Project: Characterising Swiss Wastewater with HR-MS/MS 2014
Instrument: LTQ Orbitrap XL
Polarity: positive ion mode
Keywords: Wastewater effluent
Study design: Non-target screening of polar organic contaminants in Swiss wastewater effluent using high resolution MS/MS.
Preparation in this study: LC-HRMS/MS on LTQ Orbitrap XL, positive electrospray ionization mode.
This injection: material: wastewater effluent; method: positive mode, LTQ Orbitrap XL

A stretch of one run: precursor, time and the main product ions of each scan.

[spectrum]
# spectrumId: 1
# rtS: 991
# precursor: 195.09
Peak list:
88.9430:1202
121.0820:366
130.8683:369
132.9636:744
135.0380:1120
136.9893:310
137.9232:8774
149.0716:1277
151.0340:912
153.1244:625
159.2002:369
162.8118:9999
165.0827:486
176.9373:5292
180.1628:1167

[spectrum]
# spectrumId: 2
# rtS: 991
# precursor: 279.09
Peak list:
148.9237:2149
200.9166:9999
204.8129:3610
222.9189:304
233.1046:1214
233.8391:315
237.0345:321
247.0159:4680
260.9606:1338

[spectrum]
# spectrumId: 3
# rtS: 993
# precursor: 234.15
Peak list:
98.9339:447
104.0849:618
118.9295:735
119.9101:488
120.9622:305
144.8718:451
146.1532:1471
148.0576:1311
161.9564:335
175.0541:1780
175.8743:855
185.9989:301
188.0216:3376
190.0793:338
191.1201:975
192.0447:1871
201.7893:967
205.9677:2220
216.0941:2112
216.9550:9999

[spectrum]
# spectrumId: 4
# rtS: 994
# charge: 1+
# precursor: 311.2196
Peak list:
90.8691:341
108.8526:324
128.8332:580
144.9425:1612
148.9954:659
150.9505:335
166.9800:770
182.9015:1120
195.0802:375
197.2074:738
198.8266:453
201.0105:633
204.9577:2423
207.1174:648
225.0637:2829
234.8409:648
237.0329:458
238.8731:403
243.0230:1186
250.8372:452
253.0533:1677
262.9708:787
265.1677:1159
267.1905:1640
269.0647:4240
270.9793:480
277.2235:1828
281.0258:2383
282.2798:360
285.0409:581
286.9469:321
295.0753:9999
296.1418:1899

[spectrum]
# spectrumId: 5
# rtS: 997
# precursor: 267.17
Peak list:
118.8961:724
141.8471:450
143.9187:480
154.8954:1603
160.8752:362
179.0474:996
181.8453:623
184.8978:778
189.0025:383
190.0892:1410
193.1902:627
195.0155:854
207.0251:897
209.0503:1096
210.8759:4406
221.0205:2798
222.1649:658
223.1130:1209
225.0847:1605
231.0065:607
234.9144:2481
237.0238:1126
239.1807:944
249.0956:9999
250.0661:698

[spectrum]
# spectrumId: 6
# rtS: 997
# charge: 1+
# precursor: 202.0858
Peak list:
90.0293:335
101.9553:330
123.9799:849
131.8817:870
133.9686:326
139.1097:450
145.8495:9999
155.9790:555
160.1221:1313
170.0669:1792
173.9430:1777
175.1182:1049
183.9944:2824
185.0838:5585

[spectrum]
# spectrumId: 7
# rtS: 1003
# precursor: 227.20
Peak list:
129.1662:348
143.0196:442
145.1407:498
148.9225:340
157.0427:1886
158.8628:1523
166.9709:702
171.1267:3681
181.1533:780
184.0635:740
185.0206:2239
191.1324:1578
195.0231:1714
208.9163:9999

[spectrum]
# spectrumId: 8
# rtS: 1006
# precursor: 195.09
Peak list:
88.9165:2768
96.9236:735
122.0326:323
125.9871:342
130.8893:1088
132.8444:1122
135.1197:1715
135.8948:448
137.1248:1297
137.8850:9999
138.9912:333
145.0580:977
148.8786:2152
151.1078:1122
153.1194:1377
159.1684:726
164.9117:365
167.0190:1711
176.9665:9853
178.1576:697

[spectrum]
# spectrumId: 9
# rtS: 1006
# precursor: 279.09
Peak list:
148.8178:6718
200.9690:9999
223.0396:460
233.1828:434
237.1051:458
246.8949:3925
261.0101:669

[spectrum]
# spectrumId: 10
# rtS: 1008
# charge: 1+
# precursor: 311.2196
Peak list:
144.9478:524
148.9619:821
155.1218:680
182.9780:586
198.8582:1841
204.9391:3623
206.9020:583
211.1513:842
217.9977:422
219.9495:456
225.0882:907
227.0900:735
235.1159:383
238.9196:1189
247.0326:907
249.0396:367
253.1165:710
257.0005:662
267.0301:3259
269.2199:1201
271.0644:949
277.0679:1198
281.1415:2593
295.0850:9999
296.1317:1468
298.9930:306

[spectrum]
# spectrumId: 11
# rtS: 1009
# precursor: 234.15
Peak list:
98.9472:676
119.0692:900
119.9898:430
145.9980:2198
148.0884:1825
160.0850:694
161.0466:334
172.0432:360
174.0099:1094
174.8927:1218
176.0171:1250
178.0239:892
187.9820:1783
190.7836:752
192.1938:561
201.9329:1154
205.2201:812
206.0284:1009
215.8626:1451
216.9375:9999

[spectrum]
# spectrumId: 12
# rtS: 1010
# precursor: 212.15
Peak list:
95.1183:548
118.9852:1190
120.0643:671
126.0212:3879
127.0734:541
132.1108:464
134.0892:428
137.1518:1276
137.8725:1034
149.9371:1327
152.9907:625
155.9237:1125
163.1117:480
167.1128:324
170.0278:9882
179.9051:6874
181.8623:1415
183.9420:1122
185.1983:300
193.8940:9999
194.9273:6474
197.0254:843
